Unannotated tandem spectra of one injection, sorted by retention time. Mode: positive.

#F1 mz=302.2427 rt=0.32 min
+++ (>25%): 243.170, 302.242 | ++ (5-25%): 244.170 | + (<5%): 84.082, 129.103, 175.124, 184.096, 185.092, 199.145, 245.179

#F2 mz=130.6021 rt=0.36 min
+++ (>25%): 84.082, 86.097 | ++ (5-25%): 84.047, 85.083, 112.087, 116.987 | + (<5%): 87.102, 98.065, 99.094, 102.052, 115.099

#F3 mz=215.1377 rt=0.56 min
+++ (>25%): 132.956, 215.136 | ++ (5-25%): 113.965, 130.961, 132.068, 142.952, 150.968, 155.974, 156.982, 173.980, 174.970, 176.076, 177.097, 191.968, 197.092, 209.978 | + (<5%): 90.945, 128.072, 131.017, 131.953, 134.059, 150.088, 156.044, 158.976, 160.071, 167.973, 168.087, 169.073, 169.130, 170.091, 172.965, 173.939, 173.960, 174.940, 175.116, 192.977

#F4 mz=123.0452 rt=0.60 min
+++ (>25%): 95.049, 123.047 | ++ (5-25%): 97.031, 105.044, 112.040

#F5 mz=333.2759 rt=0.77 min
+++ (>25%): 216.097, 331.260, 333.274 | ++ (5-25%): 84.045, 86.098, 130.083, 147.075, 147.115, 155.119, 157.114, 163.977, 173.126, 180.132, 184.123, 189.107, 199.070, 200.176, 201.117, 203.100, 215.101, 221.070, 227.029, 228.133, 229.114, 236.990, 269.108, 270.156, 283.054, 288.201, 293.023, 299.064, 308.088, 313.142, 316.153, 331.090, 331.124

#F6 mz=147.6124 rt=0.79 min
+++ (>25%): 107.050 | ++ (5-25%): 84.083, 84.960, 85.064, 112.110, 115.098, 121.063, 122.989, 129.099, 130.046, 130.085, 131.091, 136.974, 139.101 | + (<5%): 132.072, 132.171

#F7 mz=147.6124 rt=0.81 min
+++ (>25%): 107.049, 139.097 | ++ (5-25%): 75.093, 100.080, 103.051, 105.040, 121.026, 127.038, 129.002, 130.088, 139.067

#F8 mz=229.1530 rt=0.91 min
+++ (>25%): 147.114, 229.152 | ++ (5-25%): 83.077, 84.084, 86.100, 106.991, 112.086, 113.963, 119.976, 126.088, 130.071, 131.087, 132.074, 143.120, 152.070, 162.005, 171.109, 173.128, 173.986, 176.090, 183.064, 185.004, 185.127, 186.118, 187.012, 189.004, 194.088, 197.125, 205.110, 212.090, 212.136, 213.133, 215.135, 217.049, 219.136, 222.110

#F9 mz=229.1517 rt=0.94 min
+++ (>25%): 229.153 | ++ (5-25%): 83.062, 84.082, 97.971, 110.068, 113.962, 115.069, 124.028, 129.101, 129.969, 131.974, 140.002, 142.017, 142.089, 147.107, 150.964, 156.990, 158.990, 173.061, 187.143, 188.039, 188.993, 196.064, 196.140, 198.093, 200.137, 209.116, 212.092, 213.117, 215.139, 218.149, 218.990, 220.112, 222.135, 227.117

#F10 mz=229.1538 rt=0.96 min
+++ (>25%): 229.154 | ++ (5-25%): 85.044, 86.044, 86.097, 97.064, 98.977, 99.044, 107.049, 123.118, 124.080, 127.034, 132.076, 140.070, 142.032, 142.084, 146.165, 147.113, 155.018, 155.081, 159.097, 166.050, 168.131, 172.095, 173.110, 175.125, 181.001, 186.963, 188.008, 205.980, 206.169, 207.108, 211.116, 212.926, 212.973, 213.087, 226.062

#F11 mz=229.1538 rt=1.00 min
+++ (>25%): 229.152 | ++ (5-25%): 86.098, 88.039, 99.009, 102.056, 110.070, 113.964, 127.050, 129.997, 130.088, 142.082, 143.118, 158.090, 165.050, 165.097, 172.100, 173.102, 176.120, 183.051, 184.008, 184.113, 187.140, 200.025, 205.097, 212.113, 215.130, 223.004

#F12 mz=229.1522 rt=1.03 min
+++ (>25%): 229.155 | ++ (5-25%): 83.052, 85.068, 86.097, 87.099, 95.086, 115.087, 116.067, 130.104, 136.077, 138.052, 142.087, 153.029, 157.132, 169.045, 170.127, 173.129, 175.057, 177.129, 178.921, 182.126, 184.057, 188.983, 194.094, 198.045, 201.127, 202.115, 204.983, 207.043, 209.183, 210.093, 212.115, 214.117, 219.115, 220.061, 221.127

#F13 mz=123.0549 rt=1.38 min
+++ (>25%): 123.055 | + (<5%): 99.095

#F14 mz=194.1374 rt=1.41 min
+++ (>25%): 86.097, 88.050, 98.976, 100.985, 110.068, 116.982, 117.050, 130.099, 135.047, 146.976, 151.075, 153.971, 155.972, 164.990, 168.051, 169.959, 170.963, 171.990, 177.003, 185.945, 188.124 | ++ (5-25%): 114.068, 130.959, 152.934, 153.053, 165.064, 165.987, 175.112, 177.077, 187.056, 192.092

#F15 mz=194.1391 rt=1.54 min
+++ (>25%): 86.098, 135.042, 175.119 | ++ (5-25%): 84.046, 112.090, 124.062, 129.102, 136.045, 142.105, 150.085, 153.977, 155.974, 159.089, 159.995, 164.986, 166.066, 171.817, 171.992, 172.119, 176.119, 177.053, 178.002, 184.005, 185.117, 185.164

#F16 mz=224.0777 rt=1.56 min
+++ (>25%): 86.098, 147.113, 178.070, 224.079 | ++ (5-25%): 84.082, 85.063, 96.085, 120.083, 126.060, 129.103, 130.083, 130.104, 135.074, 136.042, 141.959, 143.114, 144.128, 152.053, 158.086, 159.966, 161.044, 164.111, 171.140, 173.128, 179.075, 182.995, 183.066, 190.097, 196.895, 202.992, 204.799, 205.058, 207.096, 209.085, 216.105, 221.123

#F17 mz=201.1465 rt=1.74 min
+++ (>25%): 86.098, 175.118, 201.148 | ++ (5-25%): 87.101, 185.102, 199.182 | + (<5%): 84.079, 110.068, 116.979, 135.037, 144.103, 150.110, 155.080, 156.113, 156.136, 158.976, 160.972, 165.093, 176.118, 178.043, 182.079, 184.093, 195.952

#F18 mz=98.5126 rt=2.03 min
+++ (>25%): 78.002, 95.986, 97.008

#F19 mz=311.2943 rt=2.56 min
+++ (>25%): 86.097, 111.116, 247.239, 265.260, 311.293 | ++ (5-25%): 114.966, 120.080, 121.101, 122.096, 130.089, 135.116, 136.064, 139.095, 148.075, 149.134, 163.145, 177.076, 179.121, 181.044, 183.122, 193.127, 245.219, 254.140, 260.097, 260.197, 263.235, 277.127, 277.831, 282.116, 285.767, 294.162, 299.183, 300.055, 301.185, 302.679, 309.689

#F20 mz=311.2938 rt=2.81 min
+++ (>25%): 120.081 | ++ (5-25%): 83.089, 166.084, 247.241, 265.254, 311.296 | + (<5%): 95.089, 97.068, 107.085, 109.101, 121.082, 123.120, 133.043, 143.090, 147.115, 163.150, 187.141, 236.105, 248.248, 254.084, 254.140, 263.233, 266.256, 287.191, 309.688

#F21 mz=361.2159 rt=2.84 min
+++ (>25%): 84.046, 86.097, 102.056, 110.071, 166.058, 197.128, 229.156, 234.123, 251.149, 352.717 | ++ (5-25%): 79.056, 84.082, 87.099, 120.079, 138.062, 145.034, 163.070, 182.080, 183.150, 198.134, 215.115, 215.139, 225.121, 229.120, 235.120, 251.023, 280.153, 329.111, 329.207, 338.204, 341.142, 342.201, 343.142, 352.199, 357.864, 359.176

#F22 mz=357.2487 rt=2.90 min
+++ (>25%): 86.097, 120.084, 147.112, 199.177, 235.104, 260.193, 325.200, 357.247 | ++ (5-25%): 93.048, 110.067, 113.062, 130.050, 159.080, 170.066, 175.087, 185.164, 194.122, 201.132, 213.786, 217.134, 227.179, 228.118, 237.036, 262.157, 270.186, 271.172, 272.173, 302.674, 314.049, 337.125, 337.652, 341.153, 350.704, 355.152, 355.672

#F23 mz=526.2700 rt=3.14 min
+++ (>25%): 120.081, 526.271 | ++ (5-25%): 86.098, 102.057, 129.101, 145.060, 155.080, 156.079, 159.087, 175.122, 185.163, 197.132, 199.181, 200.138, 201.124, 212.102, 213.121, 213.161, 215.139, 217.133, 227.100, 228.134, 229.147, 249.159, 359.167, 411.146, 418.719, 433.219, 517.768, 523.227, 523.304, 523.779, 523.822, 524.230, 524.287, 524.727

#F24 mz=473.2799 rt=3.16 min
+++ (>25%): 86.097, 116.069, 120.080, 143.117, 171.112, 185.127, 187.146, 201.123, 215.138, 217.132, 229.153, 245.171, 388.228, 471.212, 471.273 | ++ (5-25%): 102.058, 110.070, 157.134, 169.132, 172.116, 173.128, 174.090, 197.126, 204.135, 230.150, 245.132, 247.130, 314.693, 315.193, 346.174, 356.222, 370.873, 388.730, 453.218, 470.961, 471.732

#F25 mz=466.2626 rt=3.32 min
+++ (>25%): 86.097, 131.068, 185.165, 197.126, 203.122, 213.164, 434.534, 444.260, 463.757, 464.230, 466.263 | ++ (5-25%): 120.079, 121.091, 131.003, 136.073, 151.112, 156.076, 170.054, 172.076, 175.117, 193.123, 201.125, 204.136, 232.141, 263.126, 296.172, 312.157, 385.189, 399.155, 433.254, 446.257, 447.701, 456.225, 463.172, 464.287, 464.693

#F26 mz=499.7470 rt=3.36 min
+++ (>25%): 86.098, 136.074, 201.125, 229.117, 380.143, 490.741, 497.317 | ++ (5-25%): 84.083, 120.077, 130.090, 138.089, 147.110, 156.094, 169.130, 202.121, 213.161, 223.149, 229.155, 249.159, 253.092, 260.138, 270.180, 278.147, 279.148, 330.176, 367.698, 385.693, 397.230, 442.229, 488.807, 491.250, 496.814, 497.225, 497.602, 497.774, 498.203

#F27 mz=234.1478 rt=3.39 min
+++ (>25%): 234.146 | ++ (5-25%): 132.966, 165.106, 176.075, 188.105, 188.974, 189.076, 201.114, 204.099, 215.169, 216.138, 216.273, 224.108 | + (<5%): 84.079, 84.958, 96.088, 107.083, 119.071, 138.087, 143.083, 146.092, 148.072, 150.089, 156.071, 160.044, 164.107, 164.983, 171.094, 173.088, 182.092, 187.099, 190.044, 192.072, 192.132, 193.131, 197.151

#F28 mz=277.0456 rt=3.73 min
+++ (>25%): 277.044 | ++ (5-25%): 106.028, 106.049, 119.081, 146.059, 146.078, 151.038, 183.151, 192.992, 199.075, 205.101, 207.069, 214.117, 232.097, 250.166, 258.151, 259.099, 261.069, 267.131, 269.166, 271.121, 273.036, 275.197 | + (<5%): 132.955, 173.112, 271.076

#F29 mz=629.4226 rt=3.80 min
+++ (>25%): 185.127, 629.426 | ++ (5-25%): 86.097, 120.083, 129.102, 136.074, 157.133, 159.092, 173.095, 175.120, 184.110, 186.137, 187.144, 197.131, 201.121, 215.139, 216.138, 227.172, 228.137, 229.150, 231.173, 260.142, 298.215, 365.171, 367.189, 381.250, 399.257, 494.340, 512.339, 617.290, 626.312, 626.366, 626.675, 627.227, 627.322, 627.779

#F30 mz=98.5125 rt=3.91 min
+++ (>25%): 78.003, 87.009, 96.005

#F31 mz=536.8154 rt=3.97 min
+++ (>25%): 86.097, 120.084, 393.158, 533.777, 535.277, 536.816 | ++ (5-25%): 129.104, 141.108, 143.123, 147.114, 183.114, 201.121, 223.152, 251.170, 277.132, 304.711, 337.247, 338.183, 395.485, 398.259, 428.664, 432.776, 450.220, 460.652, 461.189, 470.298, 473.192, 474.196, 482.280, 502.309, 514.799, 517.311, 525.766, 531.259, 534.324, 534.635

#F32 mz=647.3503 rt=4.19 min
+++ (>25%): 129.101, 136.074, 201.128, 215.142, 223.105, 627.329, 645.350, 647.351 | ++ (5-25%): 112.076, 120.082, 131.088, 147.106, 171.106, 185.168, 187.104, 187.146, 217.084, 225.120, 229.092, 251.101, 266.160, 283.125, 298.172, 356.220, 411.168, 413.239, 455.664, 469.705, 501.231, 543.271, 552.235, 615.378, 640.317, 643.377, 644.367, 644.618

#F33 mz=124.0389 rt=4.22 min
+++ (>25%): 124.037 | ++ (5-25%): 80.048, 88.024

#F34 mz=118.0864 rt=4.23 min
+++ (>25%): 118.086 | ++ (5-25%): 106.027

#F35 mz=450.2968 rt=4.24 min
+++ (>25%): 448.272, 450.298 | ++ (5-25%): 116.011, 140.071, 144.101, 164.006, 167.146, 229.124, 284.149, 298.136, 303.205, 311.219, 316.201, 317.115, 334.926, 335.699, 337.154, 339.231, 353.242, 362.804, 364.213, 377.046, 396.962, 398.182, 401.281, 404.296, 405.277, 415.256, 423.765, 430.259, 433.275, 435.284, 442.707, 447.260, 448.140, 448.206

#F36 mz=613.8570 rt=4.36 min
+++ (>25%): 120.079, 136.078, 137.059, 175.115, 185.165, 199.072, 217.081, 245.080, 255.145, 283.137, 316.113, 362.761, 417.787, 429.203, 458.309, 511.187, 546.978, 610.637, 613.857 | ++ (5-25%): 103.056, 116.071, 129.055, 197.169, 213.099, 227.184, 239.135, 271.052, 275.088, 349.172, 355.684, 362.248, 526.757, 528.252, 593.340, 608.286, 611.320

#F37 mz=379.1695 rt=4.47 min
+++ (>25%): 202.122, 216.135, 217.144, 379.170 | ++ (5-25%): 79.053, 89.112, 130.053, 135.078, 147.118, 160.109, 167.090, 173.083, 174.090, 176.106, 187.106, 188.109, 201.115, 203.127, 235.123, 250.132, 257.192, 292.198, 292.226, 325.162, 325.216, 332.894, 336.103, 343.132, 356.215, 359.749, 360.179, 360.268, 363.317, 369.652, 370.212, 377.272

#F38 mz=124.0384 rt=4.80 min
+++ (>25%): 123.055, 124.040 | ++ (5-25%): 123.092, 124.086 | + (<5%): 122.926

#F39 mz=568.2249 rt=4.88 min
+++ (>25%): 393.208, 411.221, 429.229, 527.199, 545.209, 546.214 | ++ (5-25%): 355.263, 394.214, 412.222, 430.235, 447.245, 448.242, 465.257, 491.182, 509.186, 528.203, 545.160, 547.212 | + (<5%): 86.094, 339.167, 413.256, 529.196, 566.339

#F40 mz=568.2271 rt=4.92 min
+++ (>25%): 411.217, 527.197, 545.210 | ++ (5-25%): 119.086, 143.082, 164.041, 175.081, 281.120, 355.194, 355.265, 393.211, 394.214, 399.745, 404.754, 410.218, 412.220, 413.227, 429.232, 430.229, 447.244, 460.395, 465.250, 469.292, 470.301, 471.062, 491.170, 509.187, 528.209, 538.223, 545.164, 546.216, 565.290, 565.378, 565.562, 566.316, 566.397

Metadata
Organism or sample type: Mus musculus
MS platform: maXis
Sample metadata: extract: ethanol-water (9:1); material: feces; genotype: wild type; health: NASH, lean; method: reverse phase C18, ESI positive, maXis Impact HD; time: 6 months; antibiotics: none; strain: C57Bl/6; treatment: normal chow diet
Data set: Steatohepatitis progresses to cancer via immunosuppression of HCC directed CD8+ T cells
